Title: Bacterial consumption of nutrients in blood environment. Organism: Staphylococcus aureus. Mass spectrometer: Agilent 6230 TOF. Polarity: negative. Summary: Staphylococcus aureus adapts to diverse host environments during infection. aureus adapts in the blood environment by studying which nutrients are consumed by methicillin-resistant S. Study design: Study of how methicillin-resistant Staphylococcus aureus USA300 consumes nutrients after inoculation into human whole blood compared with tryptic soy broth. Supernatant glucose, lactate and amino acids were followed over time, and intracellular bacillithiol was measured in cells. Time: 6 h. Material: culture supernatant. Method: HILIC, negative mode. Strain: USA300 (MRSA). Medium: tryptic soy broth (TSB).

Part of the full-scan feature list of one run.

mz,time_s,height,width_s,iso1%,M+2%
237.984,45,9.0e5,6,9,10
188.987,45,2.8e5,5,8,5
217.016,45,1.9e5,5,10,-
203.001,45,1.8e5,5,9,-
112.936,45,1.5e5,7,-,-
226.016,45,5.3e4,6,-,-
187.006,46,7.1e5,6,9,-
305.069,47,2.1e5,6,15,-
269.978,47,7.8e4,7,12,-
254.963,47,6.3e4,6,-,-
126.952,48,1.4e6,9,3,10
124.983,48,1.3e5,8,-,-
605.121,48,1.1e5,8,30,16
303.963,49,1.2e5,7,-,-
1047.954,49,9.2e4,10,25,15
271.989,50,1.2e6,8,10,11
178.841,50,2.0e5,5,12,93
241.980,50,1.3e5,7,13,12
110.974,50,6.1e4,8,-,-
78.918,51,5.8e5,8,-,-
80.916,51,5.6e5,9,-,-
227.975,51,3.7e5,8,-,-
124.923,51,2.0e5,8,2,102
222.763,51,1.1e5,12,-,-
224.761,51,8.3e4,12,-,-
228.983,51,5.4e4,609,-,-
257.973,52,3.7e5,8,8,-
302.000,52,1.4e5,8,10,-
206.995,53,1.7e5,10,9,7
485.281,53,1.4e5,7,36,6
311.000,53,7.9e4,9,-,-
173.008,62,6.6e6,10,7,2
129.018,62,4.4e5,12,6,1
85.029,62,2.1e5,10,5,-
174.838,62,1.6e5,9,-,-
115.001,62,1.2e5,6,5,-
176.831,62,6.2e4,7,11,-
199.806,63,8.5e4,22,-,-
329.151,63,5.4e4,4,-,-
292.166,64,6.3e4,4,-,-
165.019,66,2.0e5,7,-,-
200.092,66,1.7e5,5,-,-
314.115,66,9.0e4,4,-,-
335.136,66,6.8e4,4,-,-
258.097,67,2.5e5,4,13,-
331.117,67,1.8e5,4,-,-
535.109,67,1.6e5,5,-,-
357.165,67,1.1e5,5,-,-
343.150,67,1.1e5,4,-,-
294.075,67,7.8e4,4,-,-
165.054,68,1.3e6,5,11,-
201.031,68,1.1e6,5,12,36
244.081,68,3.7e5,5,-,-
565.120,68,1.7e5,5,31,-
280.059,68,1.1e5,5,-,-
281.065,68,8.3e4,4,-,-
270.090,68,8.1e4,5,-,-
157.010,68,6.4e4,4,-,-
220.028,68,6.0e4,6,-,-
167.047,69,9.3e5,4,8,35
131.070,69,8.6e5,4,7,-
373.124,69,2.4e5,4,21,9
595.130,69,1.5e5,4,31,-
329.135,69,8.2e4,4,-,-
150.979,69,7.4e4,4,-,-
362.021,69,7.4e4,20,-,-
217.029,69,6.0e4,3,-,-
387.141,69,5.6e4,6,-,-
315.119,70,2.1e6,4,17,-
145.013,70,1.2e6,5,6,-
175.024,70,5.0e5,5,-,-
181.049,70,1.6e5,6,-,-
631.246,70,1.4e5,4,-,-
541.167,70,1.2e5,4,29,-
187.023,70,1.2e5,3,-,-
101.023,70,8.3e4,5,-,-
268.093,70,8.3e4,5,-,-
138.970,70,7.6e4,8,-,-
140.996,70,7.3e4,6,-,-
481.150,70,6.2e4,4,-,-
103.003,71,2.9e6,4,4,-
59.014,71,5.3e5,4,-,-
216.050,71,2.2e5,5,-,-
516.183,71,1.9e5,4,-,-
135.970,71,1.8e5,14,-,-
168.980,71,1.2e5,13,-,-
238.986,71,1.2e5,9,-,-
355.067,71,1.1e5,4,-,-
189.005,71,1.0e5,4,-,-
87.008,71,9.5e4,12,-,-
313.055,71,5.9e4,4,-,-
105.017,71,5.5e4,5,-,-
117.019,72,1.5e6,5,5,-
238.084,72,3.4e5,4,11,35
202.106,72,1.3e5,4,-,-
205.034,72,1.1e5,4,-,-
359.061,72,1.0e5,4,18,-
73.029,72,6.8e4,5,-,-
405.028,73,2.3e5,4,15,-
191.019,74,2.1e7,10,8,2
111.008,74,1.5e5,10,8,-
504.148,74,9.3e4,12,26,-
389.073,74,6.2e4,5,-,-
833.269,75,6.4e4,4,35,-
608.159,75,6.1e4,6,30,-
347.144,75,6.0e4,11,-,-
179.055,76,1.3e6,7,8,2
133.013,76,1.0e6,9,5,-
416.130,76,5.9e5,18,19,-
646.257,76,1.3e5,5,35,-
1108.044,76,1.2e5,8,29,7
203.016,76,1.1e5,7,-,-
207.002,76,5.9e4,5,-,-
89.024,77,6.6e6,7,4,-
125.000,77,4.1e6,6,4,33
135.029,77,7.6e5,9,5,2
134.864,77,4.6e5,5,-,-
132.867,77,4.2e5,5,-,-
177.039,77,1.9e5,10,-,-
136.862,77,1.7e5,5,-,-
136.888,77,1.4e5,5,-,-
147.029,77,1.3e5,11,-,-
213.015,77,6.2e4,9,-,-
133.046,78,6.2e5,6,6,-
147.063,78,1.6e5,9,8,-
243.967,78,1.3e5,9,19,6
185.041,78,7.4e4,8,-,-
105.018,78,5.4e4,10,-,-
187.041,79,2.8e6,7,-,-
186.044,79,7.0e5,7,-,-
188.048,79,2.6e5,7,-,-
183.041,79,8.2e4,9,-,-
189.046,79,6.3e4,8,-,-
119.034,80,5.4e5,9,5,-
218.066,80,1.8e5,8,11,12
188.950,80,1.7e5,10,-,-
248.076,82,1.0e5,15,-,-
646.257,90,2.5e5,5,31,11
419.067,90,2.1e5,6,16,-
215.065,90,1.2e5,5,-,-
369.044,90,7.2e4,4,-,-
433.086,90,6.2e4,5,-,-
204.049,90,5.6e4,18,-,-
311.079,91,1.5e5,4,-,-
672.239,91,5.7e4,3,-,-
277.095,92,8.7e5,4,16,-
355.064,92,8.3e5,3,15,-
443.176,92,4.1e5,5,24,-
376.163,92,2.1e5,4,-,-
404.146,92,1.9e5,3,-,-
271.990,92,1.8e5,7,-,-
238.986,92,9.2e4,14,-,-
550.224,92,9.0e4,5,-,-
541.159,92,6.1e4,6,-,-
370.161,93,3.2e6,4,20,-
112.936,93,2.0e6,8,-,-
483.245,93,1.8e6,3,28,-
469.230,93,1.6e6,4,26,-
241.118,93,6.1e5,4,13,-
501.202,93,5.6e5,4,-,-
339.095,93,4.2e5,3,-,-
166.965,93,4.0e5,6,5,-
168.980,93,2.0e5,7,-,-
114.933,93,2.0e5,8,-,-
174.040,93,1.6e5,17,-,-
144.029,93,9.5e4,5,-,-
184.975,93,9.2e4,6,-,-
377.157,93,8.7e4,8,-,-
420.142,93,6.7e4,3,-,-
476.154,93,6.7e4,18,-,-
160.060,93,5.6e4,8,-,-
257.077,94,7.3e6,5,13,5
128.034,94,5.7e6,5,6,1
356.146,94,2.8e6,5,19,4
164.011,94,2.8e6,8,-,-
209.029,94,2.6e6,10,8,2
226.011,94,1.3e6,6,-,-
166.008,94,9.3e5,8,-,-
388.118,94,6.0e5,4,-,-
223.044,94,4.0e5,12,-,-
165.019,94,1.9e5,6,-,-
242.026,94,1.8e5,4,-,-
275.088,94,1.8e5,11,-,-
473.156,94,7.5e4,7,-,-
180.981,94,7.0e4,10,-,-
136.989,94,6.9e4,8,-,-
197.012,94,6.4e4,11,-,-
455.214,95,2.4e6,4,24,-
487.186,95,1.1e6,4,25,10
227.102,95,7.9e5,4,12,-
499.204,95,3.7e5,6,25,-
357.054,95,2.6e5,6,-,-
295.051,95,2.4e5,4,15,40
146.045,95,2.1e5,5,8,-
373.024,95,1.9e5,5,-,-
554.282,95,1.7e5,4,-,-
374.155,95,1.1e5,5,-,-
540.266,95,1.1e5,4,33,-
362.146,95,9.0e4,5,-,-
586.255,95,8.2e4,4,-,-
